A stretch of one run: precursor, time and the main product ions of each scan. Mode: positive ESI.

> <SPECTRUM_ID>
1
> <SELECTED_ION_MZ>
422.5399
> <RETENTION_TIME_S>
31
> 84.0775; 13
> 112.9930; 14
> 131.0025; 42
> 148.9795; 15
> 149.0157; 37
> 164.1144; 18
> 169.0110; 14
> 189.0177; 13
> 192.0677; 17
> 247.9302; 14
> 287.9394; 17
> 292.9948; 15
> 313.2091; 15
> 329.0556; 21
> 333.1301; 16
> 373.9632; 17
> 377.0168; 100
> 386.0246; 23

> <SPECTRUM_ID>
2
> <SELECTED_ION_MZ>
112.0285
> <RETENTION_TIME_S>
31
> 75.0105; 17
> 82.9800; 7
> 84.0156; 28
> 90.0133; 8
> 93.0200; 100
> 97.0132; 8
> 99.0214; 22
> 100.0127; 6
> 100.9660; 4
> 102.0226; 8
> 104.9837; 5
> 112.0286; 75

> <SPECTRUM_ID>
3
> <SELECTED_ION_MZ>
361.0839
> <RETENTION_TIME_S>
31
> 166.9568; 8
> 167.0193; 9
> 168.9632; 12
> 175.0520; 10
> 194.9990; 32
> 202.0139; 7
> 207.9733; 8
> 209.0386; 7
> 216.1137; 11
> 247.0782; 10
> 252.9835; 9
> 264.0507; 8
> 269.0290; 17
> 287.0456; 100
> 288.0520; 29
> 305.0537; 27
> 334.1243; 8
> 342.1690; 8

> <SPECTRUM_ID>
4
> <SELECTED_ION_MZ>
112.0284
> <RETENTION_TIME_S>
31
> 75.0114; 6
> 80.9983; 3
> 84.0160; 10
> 88.0203; 3
> 88.9516; 3
> 90.0149; 6
> 90.9428; 2
> 93.0208; 100
> 95.0123; 3
> 99.0208; 38
> 102.0255; 5
> 103.0208; 3
> 106.0296; 9
> 112.0286; 87

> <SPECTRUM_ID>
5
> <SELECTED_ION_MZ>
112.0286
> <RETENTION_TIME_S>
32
> 75.0091; 14
> 81.0113; 5
> 82.9798; 5
> 84.0151; 19
> 90.0149; 23
> 93.0215; 76
> 97.0219; 4
> 99.0205; 29
> 99.1045; 4
> 100.0157; 5
> 100.9935; 3
> 102.0256; 9
> 106.0289; 3
> 112.0287; 100

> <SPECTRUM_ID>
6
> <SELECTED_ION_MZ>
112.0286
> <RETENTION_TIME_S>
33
> 75.0069; 4
> 81.0040; 5
> 84.0141; 15
> 90.0160; 15
> 93.0004; 3
> 93.0216; 74
> 98.9888; 4
> 99.0211; 42
> 100.0184; 4
> 100.9894; 3
> 103.0232; 2
> 104.9845; 4
> 106.0288; 14
> 107.0735; 3
> 112.0293; 100

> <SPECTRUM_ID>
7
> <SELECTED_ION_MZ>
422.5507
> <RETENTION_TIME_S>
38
> 116.9589; 24
> 131.0038; 48
> 132.1720; 22
> 149.0100; 56
> 214.9965; 19
> 232.9185; 19
> 255.8543; 29
> 287.9566; 24
> 329.0132; 22
> 331.1891; 20
> 349.0310; 45
> 367.0310; 23
> 376.6966; 31
> 376.7509; 29
> 377.0102; 100
> 378.0018; 21
> 385.9870; 38
> 386.0208; 48

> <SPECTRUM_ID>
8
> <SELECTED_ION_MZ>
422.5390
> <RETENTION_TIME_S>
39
> 85.0272; 12
> 131.0008; 18
> 132.0071; 12
> 149.0151; 32
> 167.0203; 32
> 223.0449; 10
> 232.9266; 10
> 247.9337; 17
> 261.9146; 10
> 287.9490; 11
> 293.0166; 12
> 331.9529; 11
> 349.0311; 43
> 367.0355; 26
> 370.0445; 11
> 377.0206; 100
> 379.0204; 11
> 397.0391; 10

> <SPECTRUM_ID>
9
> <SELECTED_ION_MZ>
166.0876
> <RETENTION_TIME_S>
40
> 84.9537; 8
> 90.9436; 7
> 93.0779; 10
> 105.0367; 7
> 120.0136; 17
> 120.0806; 100
> 125.0789; 6
> 130.9996; 9
> 131.0509; 9
> 146.9757; 6
> 147.0474; 5
> 149.1104; 6
> 166.0868; 54

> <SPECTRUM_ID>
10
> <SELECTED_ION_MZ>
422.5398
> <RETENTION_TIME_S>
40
> 100.8867; 22
> 131.0023; 21
> 149.0132; 68
> 164.9566; 22
> 212.9185; 20
> 224.2711; 22
> 232.0462; 18
> 238.9144; 20
> 241.8585; 18
> 245.9361; 27
> 247.9844; 18
> 253.1014; 20
> 267.9611; 22
> 327.0535; 18
> 338.0038; 22
> 349.0265; 54
> 376.7686; 25
> 377.0184; 100

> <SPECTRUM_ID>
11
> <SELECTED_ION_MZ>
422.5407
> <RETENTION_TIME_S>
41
> 119.0052; 25
> 131.0030; 67
> 149.0082; 79
> 245.9295; 26
> 303.9373; 27
> 309.9539; 34
> 313.9066; 30
> 329.0031; 25
> 349.0264; 100
> 350.0208; 33
> 352.0321; 27
> 364.0316; 25
> 367.0205; 33
> 376.7601; 36
> 377.0125; 47
> 385.0679; 28
> 386.0213; 60
> 393.7361; 28

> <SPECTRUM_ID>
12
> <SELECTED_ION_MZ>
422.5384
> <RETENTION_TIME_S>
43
> 112.9910; 26
> 131.0022; 35
> 149.0166; 47
> 167.0241; 100
> 178.0558; 30
> 223.0451; 28
> 247.9298; 54
> 256.9870; 25
> 274.9352; 41
> 297.9886; 24
> 311.0194; 39
> 346.0240; 25
> 349.0282; 76
> 351.0263; 41
> 367.0374; 23
> 377.0148; 83
> 386.0197; 45
> 395.9695; 33

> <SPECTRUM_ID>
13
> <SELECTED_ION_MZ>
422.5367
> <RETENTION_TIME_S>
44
> 81.0384; 21
> 122.0576; 20
> 131.0046; 50
> 167.0214; 29
> 230.9755; 20
> 232.9197; 22
> 244.9199; 21
> 245.9352; 32
> 309.9535; 23
> 330.9702; 22
> 331.9631; 20
> 345.9421; 20
> 349.0240; 85
> 353.9576; 24
> 376.0158; 22
> 377.0218; 100
> 386.0482; 20
> 393.9712; 26

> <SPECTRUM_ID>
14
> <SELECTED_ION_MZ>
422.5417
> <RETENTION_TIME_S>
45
> 131.0030; 57
> 149.0138; 100
> 158.0916; 21
> 167.0215; 60
> 195.9137; 17
> 214.0262; 20
> 246.9206; 36
> 247.9312; 20
> 256.9615; 21
> 259.1029; 27
> 300.0410; 27
> 349.0239; 93
> 367.0471; 30
> 377.0121; 82
> 379.0261; 26
> 386.0242; 57
> 396.9438; 21
> 397.9632; 41

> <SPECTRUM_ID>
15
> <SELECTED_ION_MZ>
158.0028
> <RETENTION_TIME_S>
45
> 82.9806; 2
> 84.0154; 3
> 93.0198; 23
> 97.0094; 2
> 103.0247; 3
> 106.9960; 5
> 111.9524; 3
> 112.0285; 100
> 114.9744; 3
> 121.0329; 25
> 125.0022; 5
> 127.1515; 2
> 131.0011; 5
> 131.9751; 2
> 143.0114; 2
> 152.9994; 2

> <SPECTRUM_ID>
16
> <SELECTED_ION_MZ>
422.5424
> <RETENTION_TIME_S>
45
> 131.0020; 64
> 149.0135; 81
> 152.0140; 23
> 167.0211; 39
> 193.0154; 16
> 203.0881; 19
> 204.9847; 18
> 227.9238; 18
> 246.9191; 26
> 299.9437; 16
> 328.0083; 19
> 339.0051; 18
> 349.0308; 16
> 367.0303; 21
> 377.0163; 100
> 386.0299; 19
> 389.7925; 19
> 397.0371; 26

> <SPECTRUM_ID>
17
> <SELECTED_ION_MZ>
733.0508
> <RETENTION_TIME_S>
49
> 115.0316; 9
> 150.0149; 7
> 248.9964; 8
> 276.9860; 5
> 330.2052; 6
> 368.9439; 5
> 371.9205; 7
> 377.0235; 17
> 391.9751; 8
> 539.9932; 5
> 582.0006; 8
> 589.3361; 6
> 622.0250; 39
> 624.0469; 6
> 644.0120; 100
> 644.3127; 5
> 645.0093; 16
> 646.0178; 6

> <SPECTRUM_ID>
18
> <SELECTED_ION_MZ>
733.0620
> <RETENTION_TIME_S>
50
> 131.0025; 46
> 149.0105; 11
> 269.9377; 11
> 372.2757; 10
> 376.7385; 10
> 376.9900; 9
> 377.0143; 9
> 383.9876; 9
> 386.0063; 9
> 467.9499; 9
> 520.4269; 9
> 554.2495; 11
> 579.1884; 9
> 581.6061; 21
> 622.0256; 100
> 622.6887; 12
> 641.0180; 9
> 644.0094; 79

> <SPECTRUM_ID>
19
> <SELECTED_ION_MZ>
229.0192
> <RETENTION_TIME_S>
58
> 98.8647; 11
> 103.0742; 20
> 131.0020; 36
> 133.0055; 16
> 135.0337; 19
> 136.9326; 18
> 142.9906; 26
> 145.9237; 13
> 154.9398; 20
> 174.9924; 16
> 180.9935; 14
> 181.9507; 48
> 198.9927; 16
> 200.0117; 15
> 209.0572; 100
> 210.0639; 14

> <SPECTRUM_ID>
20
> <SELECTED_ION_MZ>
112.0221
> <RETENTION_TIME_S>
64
> 75.0095; 20
> 75.0393; 5
> 81.0108; 5
> 90.0124; 4
> 92.9809; 3
> 93.0212; 100
> 93.0465; 3
> 94.0197; 4
> 97.0215; 5
> 99.0210; 47
> 103.0236; 3
> 106.0268; 7

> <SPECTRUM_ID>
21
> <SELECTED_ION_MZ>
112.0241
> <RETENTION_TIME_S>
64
> 81.0094; 4
> 82.9775; 3
> 84.0169; 25
> 84.1189; 3
> 84.9992; 3
> 90.0176; 12
> 93.0209; 100
> 94.0218; 3
> 97.0181; 2
> 99.0199; 77
> 99.1115; 6
> 100.0211; 2
> 101.8981; 2
> 102.0275; 3
> 102.1235; 3
> 103.0209; 3
> 106.0276; 3

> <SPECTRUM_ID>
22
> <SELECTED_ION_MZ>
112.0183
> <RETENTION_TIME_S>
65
> 75.0102; 8
> 75.0366; 4
> 81.0093; 3
> 82.9806; 4
> 84.0144; 16
> 90.0163; 8
> 93.0204; 100
> 97.0198; 7
> 99.0210; 47
> 102.0288; 5
> 103.0238; 7
> 106.0281; 7
> 108.0234; 3

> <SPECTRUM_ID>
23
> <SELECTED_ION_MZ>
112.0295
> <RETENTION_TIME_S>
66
> 75.0390; 3
> 82.9799; 11
> 84.0170; 11
> 86.9724; 3
> 89.0054; 4
> 90.0153; 11
> 93.0214; 77
> 94.0192; 8
> 99.0214; 29
> 102.0259; 6
> 106.0154; 3
> 106.0327; 5
> 112.0298; 100

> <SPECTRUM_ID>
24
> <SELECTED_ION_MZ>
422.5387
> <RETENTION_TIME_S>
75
> 98.9777; 15
> 131.0045; 35
> 149.0111; 70
> 151.0042; 27
> 167.0136; 19
> 190.9852; 20
> 229.9225; 17
> 238.0977; 14
> 243.9354; 22
> 271.9265; 21
> 319.0800; 15
> 328.9669; 14
> 350.0694; 20
> 376.7540; 15
> 377.0158; 100
> 378.0553; 15
> 380.3735; 24
> 386.0187; 15

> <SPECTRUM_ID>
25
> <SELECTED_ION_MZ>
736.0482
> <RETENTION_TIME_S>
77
> 115.0367; 12
> 115.0799; 7
> 133.0071; 6
> 149.0125; 12
> 335.0249; 6
> 377.0129; 10
> 384.8848; 6
> 418.9994; 6
> 420.4492; 9
> 490.8346; 7
> 497.3987; 6
> 543.8378; 7
> 547.8481; 6
> 602.0200; 13
> 622.0267; 32
> 623.0120; 6
> 644.0099; 100
> 644.9886; 9

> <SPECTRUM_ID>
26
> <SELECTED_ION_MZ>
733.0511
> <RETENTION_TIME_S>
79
> 115.0365; 27
> 167.0226; 12
> 377.0184; 25
> 380.8484; 6
> 382.0341; 11
> 397.0333; 13
> 407.8920; 6
> 422.5070; 7
> 423.0417; 6
> 547.3705; 7
> 580.0176; 7
> 602.0511; 7
> 622.0256; 26
> 623.0251; 8
> 624.0241; 8
> 644.0142; 100
> 645.0267; 24
> 655.5981; 8

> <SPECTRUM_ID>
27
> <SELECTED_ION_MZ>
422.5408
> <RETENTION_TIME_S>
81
> 85.0570; 13
> 112.9937; 20
> 131.0030; 65
> 149.0108; 95
> 167.0209; 39
> 170.9904; 12
> 223.0466; 13
> 230.9218; 12
> 261.9644; 16
> 326.8987; 18
> 328.0013; 13
> 332.9884; 11
> 344.0431; 11
> 376.7601; 22
> 377.0200; 100
> 401.7819; 11
> 403.1520; 13
> 413.9781; 25

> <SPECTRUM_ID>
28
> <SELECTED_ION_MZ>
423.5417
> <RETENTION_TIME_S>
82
> 125.9967; 15
> 131.0034; 61
> 149.0135; 25
> 150.0201; 15
> 151.0183; 18
> 166.9734; 15
> 204.9541; 19
> 215.0006; 15
> 220.2005; 15
> 245.9385; 19
> 311.9487; 25
> 319.0011; 17
> 331.9577; 25
> 352.9495; 15
> 377.0211; 100
> 386.0278; 19
> 397.0280; 25
> 397.8926; 15

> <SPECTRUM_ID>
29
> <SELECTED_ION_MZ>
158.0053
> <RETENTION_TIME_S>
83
> 75.0088; 8
> 84.0125; 7
> 90.0183; 4
> 93.0214; 37
> 99.0216; 31
> 106.9920; 9
> 111.9545; 5
> 112.0282; 100
> 115.9595; 4
> 116.9781; 4
> 121.0345; 57
> 121.1570; 8
> 125.0016; 7
> 128.9461; 6
> 129.9786; 4
> 149.0091; 5
> 153.0075; 6
> 153.9513; 6

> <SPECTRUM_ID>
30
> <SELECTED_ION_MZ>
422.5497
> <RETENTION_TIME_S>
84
> 86.9817; 19
> 112.9913; 25
> 131.0025; 86
> 149.0182; 55
> 167.0235; 59
> 185.0337; 55
> 196.9187; 23
> 206.9753; 19
> 231.2090; 21
> 254.9301; 22
> 285.1505; 21
> 287.9489; 33
> 307.9612; 23
> 376.7538; 20
> 377.0193; 100
> 386.0244; 20
> 386.4510; 18
> 393.9682; 26

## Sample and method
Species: Homo sapiens
Instrument: maXis
Study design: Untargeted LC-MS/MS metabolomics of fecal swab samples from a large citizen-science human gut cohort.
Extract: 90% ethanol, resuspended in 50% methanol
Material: feces
Clinical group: healthy
Data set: AmericanGut3K dataset
Tags: Fecal
